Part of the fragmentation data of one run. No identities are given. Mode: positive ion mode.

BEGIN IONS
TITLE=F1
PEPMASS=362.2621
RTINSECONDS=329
86.095 69
87.098 9
95.049 9
107.082 19
123.042 100
124.047 11
140.108 9
161.131 11
173.132 9
190.162 9
205.125 8
240.098 8
243.941 10
360.296 10
END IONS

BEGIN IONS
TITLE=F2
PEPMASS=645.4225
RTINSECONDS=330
203.052 100
204.058 9
219.023 3
465.371 47
466.379 12
467.378 4
622.035 4
END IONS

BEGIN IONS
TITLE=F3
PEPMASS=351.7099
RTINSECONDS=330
95.083 20
98.976 99
99.985 14
105.067 16
107.085 39
116.985 51
119.085 50
133.100 32
135.116 27
137.133 17
140.984 14
145.103 28
147.114 16
158.995 100
161.130 16
173.128 19
175.151 27
177.006 69
187.145 20
193.023 13
199.115 15
201.160 19
203.176 40
219.013 16
227.180 19
236.020 14
265.261 30
266.270 17
285.176 13
291.304 24
309.290 81
310.291 23
335.305 28
END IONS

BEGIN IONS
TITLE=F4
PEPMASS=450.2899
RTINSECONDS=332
98.983 7
104.107 4
130.082 3
147.115 4
149.091 4
155.011 9
165.092 27
175.111 7
189.123 11
190.965 4
213.164 3
278.284 100
279.287 21
282.280 4
296.294 21
297.294 5
313.276 12
348.326 16
376.259 8
397.304 3
END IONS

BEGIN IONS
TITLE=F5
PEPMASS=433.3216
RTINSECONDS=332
95.085 14
105.069 21
107.084 16
109.100 28
121.101 31
123.119 15
133.099 20
137.095 14
145.099 28
147.114 65
159.117 29
161.132 90
165.090 34
173.130 35
175.149 20
185.131 18
187.151 28
199.148 33
201.165 15
213.162 52
215.177 55
227.179 18
231.171 16
241.192 27
243.209 14
255.210 93
257.224 14
273.224 47
289.213 42
303.230 36
304.235 15
371.329 15
397.310 100
398.309 15
415.321 76
416.323 17
END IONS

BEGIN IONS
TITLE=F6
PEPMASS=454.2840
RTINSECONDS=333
155.009 4
239.237 3
282.279 18
283.283 4
313.273 100
314.277 22
END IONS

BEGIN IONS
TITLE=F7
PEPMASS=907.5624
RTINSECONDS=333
216.062 7
282.279 6
313.274 100
314.277 18
393.240 10
436.282 27
437.285 5
454.293 81
455.296 19
END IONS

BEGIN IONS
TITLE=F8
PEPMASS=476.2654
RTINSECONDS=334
120.964 9
136.928 3
145.998 3
165.090 52
166.094 6
172.953 4
176.992 5
190.965 3
195.003 18
210.967 3
228.980 9
255.214 3
256.213 5
270.935 4
308.943 10
313.273 63
314.277 15
353.267 9
364.968 5
413.322 7
414.326 4
415.221 21
416.224 6
431.187 5
433.233 100
434.236 26
435.240 3
449.199 15
450.200 8
467.212 8
END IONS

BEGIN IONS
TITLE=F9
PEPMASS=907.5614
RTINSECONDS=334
216.063 6
282.279 6
313.273 100
314.277 20
393.241 8
436.282 23
437.287 5
454.293 69
455.296 16
END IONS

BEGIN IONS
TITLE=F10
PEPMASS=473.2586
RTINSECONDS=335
120.965 11
145.102 8
161.097 6
161.129 16
165.090 37
178.122 6
190.964 7
195.003 20
210.968 7
228.977 21
246.992 5
255.211 91
256.213 14
270.924 8
290.931 6
308.943 27
313.273 85
314.281 6
346.959 9
353.264 9
364.970 17
365.283 27
366.285 14
393.171 7
394.311 27
395.313 7
412.321 70
413.324 21
414.328 6
415.221 13
431.189 10
433.233 100
449.198 37
450.198 7
454.332 7
467.211 8
END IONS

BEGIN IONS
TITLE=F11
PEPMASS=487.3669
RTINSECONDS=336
95.086 9
98.981 7
116.067 6
125.089 5
137.056 7
151.149 5
154.974 6
155.010 13
165.088 13
166.093 6
172.949 6
173.021 7
177.060 5
189.133 9
191.180 8
199.143 6
211.148 5
273.228 6
273.978 6
275.152 23
308.931 6
313.275 100
314.274 25
315.287 6
325.165 6
397.094 7
431.198 7
449.195 9
450.209 6
467.202 11
469.366 12
470.360 6
485.125 6
485.326 17
END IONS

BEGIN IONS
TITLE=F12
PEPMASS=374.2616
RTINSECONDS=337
107.048 11
109.099 4
123.043 100
124.046 7
137.059 4
145.061 4
147.081 4
149.059 10
161.131 3
163.075 16
177.090 3
301.179 11
END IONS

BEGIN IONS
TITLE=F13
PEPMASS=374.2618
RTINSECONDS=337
95.085 3
107.047 6
123.043 100
124.047 6
137.059 6
145.065 5
147.077 4
149.059 13
163.074 15
177.088 4
301.182 5
END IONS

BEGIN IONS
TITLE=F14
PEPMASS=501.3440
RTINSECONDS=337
95.083 7
104.105 59
105.111 6
109.101 6
120.969 12
132.101 9
146.059 6
149.131 8
171.092 6
184.073 17
185.074 6
186.077 8
187.146 8
189.078 6
202.070 6
203.064 30
203.177 9
215.085 8
233.243 7
270.970 7
277.176 7
282.261 6
313.264 7
335.256 15
337.274 100
338.269 18
445.322 6
483.338 15
485.349 7
498.325 8
499.247 8
499.341 41
499.372 55
END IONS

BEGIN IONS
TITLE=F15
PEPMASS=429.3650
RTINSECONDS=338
109.099 5
147.118 4
149.096 100
149.129 5
150.098 14
150.138 3
161.130 5
165.089 6
165.125 4
166.095 5
173.094 6
174.107 6
175.115 18
188.114 5
189.127 87
189.158 5
190.132 11
197.075 3
201.167 4
203.141 12
215.183 3
255.208 7
267.173 4
310.258 3
335.271 3
413.309 4
END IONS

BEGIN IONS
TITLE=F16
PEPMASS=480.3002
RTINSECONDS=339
95.082 4
109.101 6
137.098 3
155.011 3
165.091 100
166.094 16
205.121 7
264.268 3
265.252 3
308.291 4
339.289 48
340.292 14
341.296 3
END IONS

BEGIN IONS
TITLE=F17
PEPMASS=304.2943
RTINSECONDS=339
91.052 49
149.094 3
161.134 5
171.116 4
212.197 4
212.237 100
213.242 21
END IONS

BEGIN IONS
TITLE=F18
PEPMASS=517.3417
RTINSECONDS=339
104.107 34
146.979 13
156.137 13
184.074 10
208.099 3
286.026 13
287.033 3
313.274 34
314.275 4
318.043 3
459.249 100
460.248 22
478.325 6
515.367 11
END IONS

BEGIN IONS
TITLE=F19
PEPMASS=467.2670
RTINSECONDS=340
95.084 3
149.095 83
150.099 9
155.009 10
174.102 4
175.113 18
176.114 3
189.127 100
190.131 14
203.141 14
313.276 11
411.363 6
END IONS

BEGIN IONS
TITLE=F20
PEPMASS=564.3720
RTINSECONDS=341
84.068 4
84.079 5
121.098 11
129.101 100
130.099 5
131.109 4
133.105 6
135.116 4
136.927 6
137.133 6
138.053 4
149.132 6
153.102 16
171.111 31
177.164 4
189.125 11
201.166 4
228.979 7
243.184 4
246.990 9
251.136 4
251.158 5
279.103 4
292.130 40
293.128 6
332.096 4
335.040 4
335.260 4
449.194 8
467.205 8
483.290 4
497.319 8
498.334 8
499.303 5
523.228 10
562.361 5
END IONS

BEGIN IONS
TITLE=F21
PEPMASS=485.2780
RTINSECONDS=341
98.983 9
109.100 3
155.010 11
173.020 7
239.236 4
257.247 3
313.274 100
314.277 19
END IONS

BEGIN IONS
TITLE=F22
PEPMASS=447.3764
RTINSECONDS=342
149.095 100
150.097 15
174.102 3
175.110 17
189.089 3
189.127 90
190.129 16
203.143 14
END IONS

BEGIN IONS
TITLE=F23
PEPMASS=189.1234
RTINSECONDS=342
117.067 7
121.100 5
129.968 6
131.084 7
132.054 11
133.100 9
141.070 17
142.068 6
144.059 8
145.099 8
156.091 9
159.081 100
160.082 13
163.944 5
173.096 13
174.104 69
175.076 6
175.109 25
END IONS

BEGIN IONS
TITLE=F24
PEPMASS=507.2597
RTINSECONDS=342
95.053 3
104.105 9
109.101 5
123.115 6
132.116 4
136.072 3
149.096 4
175.139 3
176.990 28
184.073 12
195.004 100
195.117 3
228.978 3
247.240 4
269.039 8
283.104 3
289.091 3
313.273 51
314.275 9
353.266 4
415.226 19
419.248 3
433.236 8
443.316 4
449.199 5
504.392 5
505.388 5
507.267 39
END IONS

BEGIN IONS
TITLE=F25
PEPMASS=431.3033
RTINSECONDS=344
95.083 5
106.049 7
107.083 7
109.100 8
111.077 5
116.033 10
119.083 6
133.099 8
145.062 27
149.096 100
150.100 14
159.114 8
161.132 14
171.112 5
174.101 6
175.112 10
185.131 5
189.126 79
190.130 15
197.137 6
199.147 6
203.141 16
205.157 5
213.162 5
215.178 6
233.227 5
255.214 7
268.179 5
271.204 5
273.221 7
280.263 7
289.212 6
326.267 4
393.280 5
397.307 10
413.306 5
END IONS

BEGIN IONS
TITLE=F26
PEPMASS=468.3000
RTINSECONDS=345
79.055 6
91.053 6
95.086 6
98.983 5
107.083 6
108.041 4
109.098 10
149.096 74
150.098 17
151.076 6
155.009 24
164.113 6
165.090 7
166.115 4
168.096 4
175.111 19
176.114 9
189.127 100
190.128 13
196.073 5
203.143 20
221.126 6
229.155 9
231.135 5
245.205 5
312.098 6
313.273 27
314.275 6
327.292 9
339.196 4
385.233 5
399.799 4
411.373 5
412.392 5
427.331 5
END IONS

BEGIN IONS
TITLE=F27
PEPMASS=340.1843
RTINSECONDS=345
84.080 4
103.053 28
105.070 5
107.084 3
112.074 60
113.079 5
131.048 100
132.052 12
135.042 5
136.077 4
137.088 6
138.090 19
150.094 9
151.097 5
161.060 23
162.124 4
164.106 25
165.111 7
178.120 12
179.129 43
197.098 4
340.187 12
END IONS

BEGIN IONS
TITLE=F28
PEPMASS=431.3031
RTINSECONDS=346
93.069 5
95.085 5
105.068 6
106.048 33
107.084 5
109.065 6
109.100 9
116.033 20
119.085 5
121.101 14
125.095 7
137.132 7
145.060 100
146.063 7
149.095 88
150.098 20
163.070 14
173.132 5
174.102 6
175.109 14
187.145 7
189.129 62
190.133 13
199.147 5
203.141 13
224.201 5
233.225 16
251.240 20
255.210 7
280.263 39
281.266 8
298.273 9
326.268 9
395.295 11
397.308 9
415.326 6
END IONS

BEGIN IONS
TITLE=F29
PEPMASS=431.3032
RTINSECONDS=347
88.038 4
95.084 4
97.099 9
106.049 40
107.085 5
109.099 6
111.115 5
116.033 34
121.099 8
135.114 8
137.128 5
145.060 100
146.062 5
147.117 3
149.095 22
149.132 7
153.127 3
161.134 4
163.070 13
163.145 6
175.113 4
177.164 4
189.129 13
203.143 4
224.200 3
233.226 18
234.229 4
251.236 22
252.240 5
255.210 3
280.265 39
281.268 4
298.273 4
326.268 5
395.292 4
413.300 6
END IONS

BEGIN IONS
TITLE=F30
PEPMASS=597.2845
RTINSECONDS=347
112.075 10
131.049 3
135.043 16
141.068 6
164.105 4
169.065 12
170.071 4
171.046 4
197.060 13
199.074 11
201.054 95
202.058 11
215.108 3
227.071 69
228.070 9
286.143 100
287.145 19
308.126 4
312.161 28
313.161 9
END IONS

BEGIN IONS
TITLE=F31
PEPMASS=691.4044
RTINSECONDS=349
123.040 5
257.151 100
258.154 18
275.164 5
357.203 61
358.206 14
689.437 4
END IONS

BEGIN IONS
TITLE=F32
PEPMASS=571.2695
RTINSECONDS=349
112.075 100
113.078 7
123.043 7
135.041 10
149.022 9
159.046 13
169.064 6
171.044 7
175.038 15
201.055 80
202.057 20
225.113 6
227.070 31
235.096 6
239.084 10
260.127 37
261.131 8
275.176 8
284.128 12
286.147 59
287.146 21
310.143 21
311.147 7
315.104 7
331.098 6
338.147 18
345.118 7
350.331 9
373.102 13
448.280 6
458.197 55
459.201 24
486.204 14
513.280 8
537.314 6
571.275 35
END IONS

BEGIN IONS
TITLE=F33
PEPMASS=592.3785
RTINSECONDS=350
137.132 3
157.098 11
158.082 4
182.092 12
199.118 23
200.102 6
217.130 100
218.132 6
261.094 6
320.137 9
END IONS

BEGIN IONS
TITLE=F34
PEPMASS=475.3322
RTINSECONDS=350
104.108 9
105.069 8
107.083 10
135.080 11
135.115 7
137.092 6
149.093 16
163.111 8
164.081 5
165.090 100
173.094 7
175.150 9
177.087 20
187.111 13
187.145 9
189.081 7
189.129 8
189.163 7
191.069 5
191.106 7
191.182 6
193.164 6
199.118 7
199.147 6
203.104 11
203.146 7
205.121 51
217.121 8
234.154 5
251.169 6
263.244 6
411.279 7
412.283 6
412.325 5
439.335 9
460.359 8
END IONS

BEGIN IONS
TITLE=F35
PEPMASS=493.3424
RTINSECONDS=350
95.086 5
104.104 4
107.084 4
108.092 4
109.097 5
121.100 4
123.116 6
137.095 6
149.095 9
151.072 5
163.109 7
165.091 100
166.095 6
175.110 3
177.090 11
178.093 4
179.070 4
184.075 14
187.147 3
189.092 5
189.160 3
191.107 13
203.107 21
203.178 4
204.108 4
205.121 43
215.143 4
217.119 4
219.140 4
231.134 5
411.308 4
421.308 6
439.321 9
440.323 5
457.337 4
491.386 4
END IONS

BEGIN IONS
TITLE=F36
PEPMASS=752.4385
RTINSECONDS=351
162.021 16
165.089 37
166.094 5
170.027 3
179.048 66
180.051 5
205.123 3
233.059 18
308.091 100
309.095 15
310.092 6
427.359 7
END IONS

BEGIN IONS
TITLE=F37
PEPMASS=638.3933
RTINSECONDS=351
133.099 4
134.059 90
135.063 10
152.070 100
153.073 5
175.147 6
185.129 4
187.150 5
201.166 5
205.159 9
223.169 5
307.235 5
469.330 3
635.400 10
636.395 4
END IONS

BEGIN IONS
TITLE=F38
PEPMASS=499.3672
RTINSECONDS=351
93.068 8
120.967 12
133.096 12
163.015 8
165.089 33
167.075 9
176.115 8
184.073 67
186.075 9
189.150 9
195.003 15
202.019 9
210.970 11
226.119 8
252.270 10
253.104 10
313.272 9
330.215 10
335.254 18
337.271 82
338.271 10
339.285 35
379.291 9
385.302 15
415.311 32
416.331 11
441.232 20
457.205 12
459.250 100
469.366 61
470.364 23
475.213 68
476.222 14
481.363 14
497.318 29
497.359 37
END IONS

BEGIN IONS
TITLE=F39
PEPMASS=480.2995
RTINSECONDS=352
95.083 3
98.983 4
109.101 4
135.115 5
137.095 4
155.009 7
165.090 59
166.094 6
173.020 3
265.253 5
308.294 23
309.297 4
339.289 100
340.292 22
END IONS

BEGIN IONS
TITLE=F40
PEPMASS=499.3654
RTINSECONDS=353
104.108 7
107.083 8
120.965 9
154.945 9
165.051 7
165.090 40
166.094 7
184.007 12
184.075 44
185.076 13
194.998 11
202.018 14
217.118 11
228.982 8
233.147 7
264.262 24
271.988 9
283.281 8
308.947 18
335.258 8
337.276 48
338.276 17
339.222 9
339.288 46
379.283 11
385.310 10
415.315 38
416.309 10
457.203 17
459.249 100
469.366 61
470.368 28
475.214 74
476.212 10
497.320 21
497.354 14
END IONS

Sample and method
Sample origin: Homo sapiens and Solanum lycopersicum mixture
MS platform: maXis
Preparation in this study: Extraction in 70/30 MeOH/water, Oasis HLB SPE, resuspension with amitriptyline internal standard. UHPLC on Kinetex C18 or C18 polar columns, Maxis II qTOF, positive mode, triplicate injections.
Extract: 70/30 methanol/water, SPE Oasis HLB
Serum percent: 0
Material: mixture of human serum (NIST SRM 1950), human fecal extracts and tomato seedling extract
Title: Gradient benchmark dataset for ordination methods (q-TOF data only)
